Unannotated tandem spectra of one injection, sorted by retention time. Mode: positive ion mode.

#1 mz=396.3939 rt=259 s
55.056(5)
57.071(3)
59.063(71)
71.086(4)
101.059(8)
113.133(2)
119.072(5)
121.034(3)
149.023(100)
232.982(3)
249.073(13)
261.144(14)
336.322(8)
379.212(41)
379.325(2)
396.394(50)

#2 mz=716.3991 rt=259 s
91.059(2)
119.086(21)
173.101(3)
245.097(2)
285.167(2)
405.213(2)
411.212(2)
431.229(24)
438.404(2)
497.192(7)
539.275(7)
545.278(2)
563.261(5)
563.290(11)
565.285(13)
565.314(18)
573.380(2)
699.371(90)
699.398(17)
716.402(100)

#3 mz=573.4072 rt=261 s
59.062(20)
119.086(9)
161.130(16)
195.034(22)
237.083(4)
323.231(22)
411.039(8)
513.310(59)
514.560(13)
573.405(100)

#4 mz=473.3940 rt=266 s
59.063(100)
195.037(18)
237.081(5)
279.092(16)
413.333(6)
473.396(100)

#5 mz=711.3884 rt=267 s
59.060(1)
652.426(5)
653.335(6)
711.389(100)

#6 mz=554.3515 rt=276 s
217.017(100)
355.068(4)
360.321(5)
371.105(3)
376.284(2)
436.305(3)
554.351(25)

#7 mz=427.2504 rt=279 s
162.969(1)
164.985(12)
179.001(20)
180.982(4)
192.978(1)
194.997(6)
196.973(1)
210.990(1)
247.063(10)
261.079(3)
263.060(3)
265.077(1)
277.072(1)
279.090(1)
329.134(2)
345.135(1)
345.183(1)
347.150(1)
427.251(100)

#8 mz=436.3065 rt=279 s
98.976(2)
149.023(2)
374.264(7)
376.289(62)
394.293(12)
419.317(6)
436.311(100)

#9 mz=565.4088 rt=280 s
116.968(4)
129.053(3)
195.036(30)
268.949(3)
310.994(6)
329.008(13)
371.055(100)
413.324(14)
431.338(9)
565.410(8)

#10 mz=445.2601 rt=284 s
59.063(21)
164.990(14)
179.000(27)
180.990(6)
195.044(3)
247.059(23)
261.076(5)
427.247(100)

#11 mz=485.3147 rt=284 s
351.258(100)
369.271(23)
424.996(2)
425.289(17)
483.743(2)
485.314(94)

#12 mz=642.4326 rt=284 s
119.086(21)
129.056(3)
196.041(3)
385.305(8)
453.351(4)
491.329(4)
491.357(3)
505.332(7)
505.357(8)
569.256(5)
625.303(7)
625.327(13)
625.405(100)
642.436(25)

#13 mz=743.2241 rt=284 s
59.061(21)
122.081(5)
123.091(22)
683.261(23)
743.229(100)

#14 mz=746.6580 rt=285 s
125.109(4)
126.112(4)
184.075(8)
360.327(44)
409.329(100)
746.663(12)

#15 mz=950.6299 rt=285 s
259.169(19)
415.177(1)
471.231(1)
527.306(2)
543.300(3)
599.352(4)
621.309(4)
637.407(1)
638.340(1)
639.423(1)
691.349(5)
709.354(12)
747.406(6)
765.414(12)
803.471(8)
821.481(11)
841.540(1)
859.536(5)
877.539(1)
877.559(1)
897.587(4)
915.595(5)
933.618(1)
950.631(100)

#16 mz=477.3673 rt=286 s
59.062(71)
416.983(6)
417.154(10)
435.163(6)
445.357(5)
460.288(12)
477.370(100)

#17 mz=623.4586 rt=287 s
215.143(4)
216.147(3)
223.052(15)
224.055(11)
225.057(5)
271.206(6)
272.209(8)
273.212(5)
279.115(10)
280.119(12)
281.121(7)
335.178(7)
336.180(12)
337.184(10)
398.065(4)
399.066(4)
434.156(4)
435.160(4)
453.121(6)
454.125(21)
455.129(25)
509.187(8)
510.189(52)
511.192(100)
566.252(19)
567.254(82)
621.316(3)

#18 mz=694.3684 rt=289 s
184.076(2)
271.208(2)
279.112(5)
453.124(3)
509.187(15)
565.251(8)
579.536(27)
621.311(100)
622.314(3)
643.289(5)
694.375(29)

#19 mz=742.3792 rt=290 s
104.070(6)
122.081(100)
559.486(6)
621.326(6)
742.369(75)

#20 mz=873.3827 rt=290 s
59.063(9)
195.036(30)
253.089(91)
643.293(8)
677.192(2)
679.363(100)
679.408(3)
815.357(7)
873.387(7)

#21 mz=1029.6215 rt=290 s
409.328(5)
566.229(4)
621.311(22)
622.313(22)
622.347(4)
638.336(7)
639.340(10)
643.235(2)
643.290(100)
1029.637(30)

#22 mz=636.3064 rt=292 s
195.039(6)
217.018(5)
271.221(7)
509.186(42)
533.340(5)
565.245(14)
565.264(4)
576.438(10)
583.053(8)
588.450(20)
619.304(3)
619.432(22)
621.272(5)
621.314(100)
622.319(16)

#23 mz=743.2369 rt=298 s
59.062(11)
122.081(6)
123.091(4)
184.073(3)
509.185(1)
549.420(1)
559.493(2)
662.822(2)
681.056(1)
681.277(6)
683.085(2)
683.252(5)
683.471(7)
683.490(1)
684.485(4)
684.504(3)
685.246(3)
699.254(1)
708.570(1)
726.528(2)
743.242(100)

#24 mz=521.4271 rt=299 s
59.063(31)
116.966(1)
147.019(2)
184.069(2)
184.082(1)
195.036(9)
305.033(1)
417.153(7)
423.378(1)
445.359(1)
461.026(2)
461.092(3)
503.312(2)
519.883(2)
521.432(100)

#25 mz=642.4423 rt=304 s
105.070(12)
215.106(2)
327.231(7)
328.237(6)
385.287(3)
385.301(4)
505.351(7)
513.194(4)
589.488(2)
601.442(3)
607.392(4)
607.518(2)
625.320(20)
625.410(100)
642.446(68)

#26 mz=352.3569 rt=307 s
55.060(2)
59.062(8)
69.069(3)
95.090(2)
107.086(2)
113.059(2)
115.043(3)
135.122(3)
146.874(17)
148.889(20)
149.133(4)
163.152(4)
177.159(2)
190.936(2)
195.039(3)
232.984(100)
233.977(4)
250.992(21)
268.265(2)
275.183(2)
279.098(5)
292.026(10)
293.006(52)
311.018(21)
317.209(2)
317.314(7)
334.261(5)
335.193(5)
335.238(5)
335.279(11)
335.331(15)
352.355(88)

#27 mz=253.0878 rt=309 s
59.063(39)
88.937(3)
114.953(3)
116.968(75)
134.978(5)
152.990(3)
195.037(100)
253.090(10)

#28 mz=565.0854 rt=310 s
116.968(5)
195.036(26)
268.951(2)
295.008(3)
311.001(4)
329.007(10)
353.049(2)
371.055(100)

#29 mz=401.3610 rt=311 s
57.078(9)
59.061(17)
59.068(34)
163.145(51)
240.230(96)
289.064(48)
309.314(40)
343.293(100)
383.342(67)
383.367(45)
401.363(34)

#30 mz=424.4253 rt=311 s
59.063(91)
134.986(3)
149.020(3)
239.149(7)
364.199(5)
366.396(3)
389.280(3)
407.221(4)
407.329(5)
424.425(100)

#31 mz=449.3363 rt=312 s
59.063(81)
195.039(16)
196.038(9)
253.085(4)
254.095(7)
449.332(100)

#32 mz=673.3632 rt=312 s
59.063(8)
119.090(11)
184.069(100)
184.095(5)
195.032(29)
522.390(23)
560.049(31)
656.422(43)
656.465(26)
673.354(60)

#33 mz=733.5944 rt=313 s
184.074(28)
675.542(100)
733.593(13)

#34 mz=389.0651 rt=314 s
116.968(26)
134.979(4)
152.991(2)
195.036(100)
371.054(20)
389.062(7)

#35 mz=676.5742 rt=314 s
125.000(4)
184.074(100)
185.077(27)
658.536(5)
674.374(2)

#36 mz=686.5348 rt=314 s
184.073(46)
185.070(4)
514.459(25)
638.450(35)
639.469(4)
645.269(3)
675.542(100)
686.528(21)

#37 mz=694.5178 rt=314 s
155.015(1)
184.076(2)
252.232(1)
280.260(2)
407.249(1)
448.784(2)
458.417(2)
458.449(1)
474.471(6)
492.476(11)
579.534(29)
624.431(1)
654.413(4)
664.974(11)
665.472(1)
677.424(2)
692.267(1)
694.517(100)

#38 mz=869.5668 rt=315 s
184.073(21)
675.538(100)
869.573(16)

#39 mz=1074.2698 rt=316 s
514.452(4)
514.466(4)
638.435(8)
638.454(21)
675.555(5)
681.527(3)
697.477(3)
697.526(100)
698.525(11)
698.564(2)
776.483(17)
1042.777(2)
1043.282(4)
1074.279(85)

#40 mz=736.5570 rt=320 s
184.074(20)
678.502(100)
736.551(18)

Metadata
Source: Homo sapiens
Study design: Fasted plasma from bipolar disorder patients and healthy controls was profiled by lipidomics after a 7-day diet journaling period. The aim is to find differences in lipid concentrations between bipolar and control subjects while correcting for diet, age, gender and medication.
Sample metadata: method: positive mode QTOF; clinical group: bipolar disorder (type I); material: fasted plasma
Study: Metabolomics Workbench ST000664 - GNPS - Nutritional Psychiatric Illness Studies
